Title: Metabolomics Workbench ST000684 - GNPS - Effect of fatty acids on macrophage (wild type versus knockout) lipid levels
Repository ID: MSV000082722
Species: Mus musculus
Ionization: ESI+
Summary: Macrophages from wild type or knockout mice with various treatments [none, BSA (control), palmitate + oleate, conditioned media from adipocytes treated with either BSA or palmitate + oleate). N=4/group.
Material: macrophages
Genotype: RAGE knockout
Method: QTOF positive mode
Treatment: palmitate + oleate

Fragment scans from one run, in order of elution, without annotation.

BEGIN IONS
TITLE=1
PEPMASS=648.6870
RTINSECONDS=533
264.2652 2
268.3201 2
279.3195 2
280.2629 2
280.3223 30
298.2696 1
298.3316 4
368.3957 1
612.6011 1
613.5697 1
613.5917 1
618.6699 2
630.6212 9
630.6752 9
631.6329 1
646.5726 1
648.6875 100
END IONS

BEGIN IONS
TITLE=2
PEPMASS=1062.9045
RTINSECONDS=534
413.2659 10
672.6283 100
END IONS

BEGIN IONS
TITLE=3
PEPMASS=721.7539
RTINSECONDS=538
59.0628 2
88.1131 23
339.2895 5
340.2931 4
397.2749 12
421.3686 4
422.3710 5
451.2219 1
580.5365 3
606.5544 7
616.6362 1
634.6500 10
686.6176 20
704.6229 6
721.7487 100
END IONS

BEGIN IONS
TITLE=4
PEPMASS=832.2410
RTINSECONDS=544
184.0712 3
207.0321 1
221.0861 3
267.0013 1
281.0523 6
295.1045 1
341.0127 2
355.0699 19
415.0367 3
429.0972 2
503.0997 2
503.1157 1
533.4534 1
577.1151 1
604.5371 1
647.4940 1
647.5837 1
691.6569 3
725.3366 1
745.4767 4
772.5094 1
774.6567 1
814.7432 1
814.7903 2
814.8266 2
815.7117 2
815.7887 1
832.2366 100
END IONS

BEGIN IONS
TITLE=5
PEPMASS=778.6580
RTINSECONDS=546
193.0161 2
221.0471 14
237.0417 2
387.2878 4
461.2932 7
473.3305 23
491.3342 2
579.5223 3
593.5735 9
605.5455 2
713.5674 3
725.6110 9
731.5844 2
743.6174 83
743.7333 2
760.6605 2
761.6373 10
778.6568 100
END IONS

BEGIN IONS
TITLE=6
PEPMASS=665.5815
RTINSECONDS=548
59.0634 1
252.2650 2
264.2687 9
265.2703 6
278.2792 1
282.2742 2
385.3427 2
496.2723 3
497.2738 3
550.4888 6
550.5087 3
551.5006 5
553.3425 2
602.6155 3
609.3950 4
609.4208 1
617.6428 1
629.6360 5
630.5548 5
647.5751 3
647.6523 53
648.4428 1
648.6287 5
648.6896 2
665.5756 100
END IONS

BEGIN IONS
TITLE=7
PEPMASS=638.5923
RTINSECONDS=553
149.1335 3
268.3003 24
269.3028 21
270.3059 12
281.2847 3
283.3130 3
287.3126 8
288.3489 4
313.2718 16
314.2795 12
339.2870 86
340.2982 4
368.4031 4
369.3925 15
370.3913 11
395.3583 5
396.3600 9
523.4702 31
589.5978 6
603.5347 76
603.6204 3
603.6464 4
620.6135 84
620.6665 100
620.7226 8
621.5488 10
621.5887 7
621.6312 14
END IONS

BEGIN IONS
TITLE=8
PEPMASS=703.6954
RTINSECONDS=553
184.0730 22
255.2125 2
339.2909 1
343.2583 1
344.2535 1
385.3494 1
386.3309 1
447.3613 2
498.3816 1
559.4489 1
605.5425 2
640.6136 1
643.6268 1
668.6116 1
671.6400 1
685.5628 1
685.6375 1
685.7299 1
703.6958 100
END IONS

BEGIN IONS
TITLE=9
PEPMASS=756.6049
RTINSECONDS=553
337.2417 19
397.2961 2
416.3156 1
694.3787 1
696.5880 32
697.4789 1
697.5884 1
739.6629 1
754.1815 1
756.6067 100
END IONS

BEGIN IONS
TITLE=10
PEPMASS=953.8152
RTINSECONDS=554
149.0227 4
205.0861 6
279.1595 33
360.3516 5
640.6292 100
641.6339 3
658.6459 7
675.6680 34
END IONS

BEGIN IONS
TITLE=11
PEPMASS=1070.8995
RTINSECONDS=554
413.2674 73
663.4500 2
680.6230 73
969.8398 2
1012.8316 2
1012.8614 2
1034.9390 5
1034.9686 2
1070.8970 100
END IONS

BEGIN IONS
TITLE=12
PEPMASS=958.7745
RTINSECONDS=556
301.1409 26
663.4572 3
680.6223 100
END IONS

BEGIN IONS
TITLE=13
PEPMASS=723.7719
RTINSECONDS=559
59.0624 1
88.1127 24
339.2907 1
340.2974 1
423.3859 1
424.3854 1
495.2642 1
551.3315 1
603.5330 2
607.3871 1
608.5657 2
618.6500 1
625.5141 4
636.6650 10
663.4518 4
688.6371 7
705.7012 1
706.4823 1
706.5147 1
706.6522 1
706.6923 1
723.7635 100
END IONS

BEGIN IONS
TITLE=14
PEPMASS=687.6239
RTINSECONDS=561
113.1324 1
149.0234 10
150.0255 2
167.0327 2
168.0377 1
203.1804 1
205.0875 3
206.0878 1
259.2400 1
261.1514 1
269.2250 2
279.1583 7
280.1627 5
287.2372 5
361.2752 3
363.2893 2
364.3087 2
369.3452 1
370.3542 1
387.3642 1
388.3720 1
391.2842 12
392.2885 19
401.3993 1
614.5999 1
669.6288 6
669.6774 1
687.6279 100
END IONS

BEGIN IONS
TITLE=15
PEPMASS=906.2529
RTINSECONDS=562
59.0626 1
207.0296 1
221.0838 3
267.0007 1
281.0522 3
295.1053 1
341.0190 4
355.0703 11
415.0370 1
429.0882 17
489.0556 1
503.1100 1
577.5172 1
603.5368 1
607.4864 1
607.5664 1
819.8168 1
871.7297 1
871.7560 1
889.2213 1
906.2608 100
END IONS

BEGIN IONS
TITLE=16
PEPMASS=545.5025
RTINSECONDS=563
81.0725 1
123.1171 5
154.1252 1
259.2506 1
469.4773 1
472.4117 5
508.9602 6
509.4394 1
509.4655 2
510.3150 1
510.4721 1
529.3651 1
543.7606 1
545.5038 100
END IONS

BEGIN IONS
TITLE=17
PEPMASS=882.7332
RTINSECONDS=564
88.0764 1
88.1129 20
551.4918 1
565.5414 2
567.5564 11
575.5021 5
577.5175 1
591.5532 4
593.5671 2
847.7935 2
865.8174 1
882.7335 100
END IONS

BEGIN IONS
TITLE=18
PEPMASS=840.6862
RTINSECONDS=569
313.2755 6
523.4746 2
524.4753 3
525.4855 3
549.4896 18
551.5050 100
552.5090 4
553.5068 4
566.4890 7
567.4941 10
594.5120 3
655.5671 26
793.5580 4
805.7332 6
823.7379 16
END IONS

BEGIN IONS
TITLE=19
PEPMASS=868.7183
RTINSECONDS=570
551.5046 67
577.5198 100
578.5204 2
579.5219 2
595.5323 3
683.5955 2
833.7612 17
851.7695 20
END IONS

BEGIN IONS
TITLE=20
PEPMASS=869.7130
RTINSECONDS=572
551.5041 14
552.5068 24
577.5186 15
578.5226 34
596.5330 1
613.4794 1
684.6003 1
834.7592 9
852.7733 10
869.7247 100
END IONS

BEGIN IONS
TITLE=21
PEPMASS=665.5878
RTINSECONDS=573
239.2431 3
279.2379 5
282.2792 3
296.3326 6
297.2390 8
313.2716 43
369.3512 27
373.3924 2
383.3300 60
401.3342 3
423.3831 8
441.1964 3
496.2531 6
497.2739 9
550.4918 38
551.5015 3
553.3309 13
608.3972 3
609.3862 6
630.5197 5
630.5513 12
630.6571 14
647.6390 100
647.7435 2
648.5623 3
648.6437 3
648.6798 17
665.5804 40
END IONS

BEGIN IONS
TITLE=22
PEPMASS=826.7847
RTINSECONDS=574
163.1494 5
197.0802 55
203.1787 5
229.1929 4
231.1080 6
237.1117 4
251.1243 5
313.2715 6
395.3702 4
522.5190 6
535.5057 59
537.5061 5
549.4055 6
551.5124 22
552.5121 11
553.5155 100
559.5203 9
567.5701 7
578.5101 4
617.4648 4
627.5333 11
641.5621 7
777.5615 6
791.6541 6
791.7053 10
791.7462 59
809.6443 63
809.7531 57
END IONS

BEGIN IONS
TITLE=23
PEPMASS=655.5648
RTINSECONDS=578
131.0809 1
159.1184 1
173.1292 1
255.2096 21
377.1264 1
377.1479 1
511.4474 10
515.4773 1
551.5087 2
564.5847 1
574.5568 1
591.3757 1
606.6507 1
620.6147 1
637.6660 1
638.6237 2
638.6424 1
655.5609 100
END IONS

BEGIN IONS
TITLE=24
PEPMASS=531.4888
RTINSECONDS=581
123.1169 4
494.9445 4
495.4458 3
529.7988 1
531.4885 100
END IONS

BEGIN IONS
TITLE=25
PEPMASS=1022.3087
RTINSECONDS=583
59.0625 3
631.5876 1
667.5728 1
744.6335 2
813.3539 1
858.7390 1
864.7010 1
927.4409 1
962.4175 1
962.7377 1
1004.4056 1
1004.8574 1
1004.8977 1
1005.7927 1
1005.8843 1
1022.3077 100
END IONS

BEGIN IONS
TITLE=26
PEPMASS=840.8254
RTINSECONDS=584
59.0630 1
256.2641 1
293.2239 1
311.2342 2
313.2733 1
495.4406 22
541.4823 1
549.5248 4
551.5023 3
552.5051 2
553.5113 2
566.5069 1
567.4417 4
567.4978 2
567.5494 3
577.5213 1
595.4737 5
623.5042 4
655.5662 21
656.5695 2
763.5067 3
775.5351 3
782.5673 1
793.5483 2
805.7509 1
823.6873 3
823.7505 3
840.8199 100
END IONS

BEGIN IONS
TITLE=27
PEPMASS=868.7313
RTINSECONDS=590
313.2632 10
314.2762 5
451.3783 5
452.3813 10
453.3845 7
467.3731 7
468.3773 13
469.3812 9
521.4563 27
547.4717 5
551.5029 40
552.5072 100
553.5106 99
569.4577 6
573.4920 4
575.5031 16
576.5045 57
577.5101 66
579.5296 6
593.5140 18
594.5181 71
595.5192 89
597.4882 27
623.5037 22
651.5361 6
683.5952 8
833.7562 8
851.7424 61
END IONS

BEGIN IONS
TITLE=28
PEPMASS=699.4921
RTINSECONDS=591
120.9641 1
123.1220 1
253.2521 1
375.2909 1
429.2408 1
447.2534 1
560.0199 1
560.5277 5
579.5366 15
584.5319 1
592.3767 1
601.5182 23
663.8228 1
664.5994 1
681.6339 1
699.4875 100
END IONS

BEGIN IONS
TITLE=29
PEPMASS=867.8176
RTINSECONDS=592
263.2366 3
313.2754 5
314.2762 3
451.3786 7
452.3792 7
467.3754 9
468.3755 11
551.5047 55
552.5068 100
575.5031 29
576.5084 57
578.5150 4
580.5438 2
593.5115 33
594.5178 79
832.7527 4
850.7617 17
END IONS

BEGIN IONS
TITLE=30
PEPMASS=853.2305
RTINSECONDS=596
313.2713 2
524.4949 4
538.4713 2
548.7756 35
549.7767 29
550.7855 4
551.5054 4
562.5485 2
564.5873 4
578.5207 6
578.5494 3
579.5399 5
580.5370 11
612.8727 9
612.9090 9
613.8853 12
654.5605 4
697.6480 5
793.4014 6
802.6240 13
818.6332 4
818.6760 9
835.7264 5
835.8116 2
836.6594 2
836.7455 3
836.7717 6
853.2402 100
END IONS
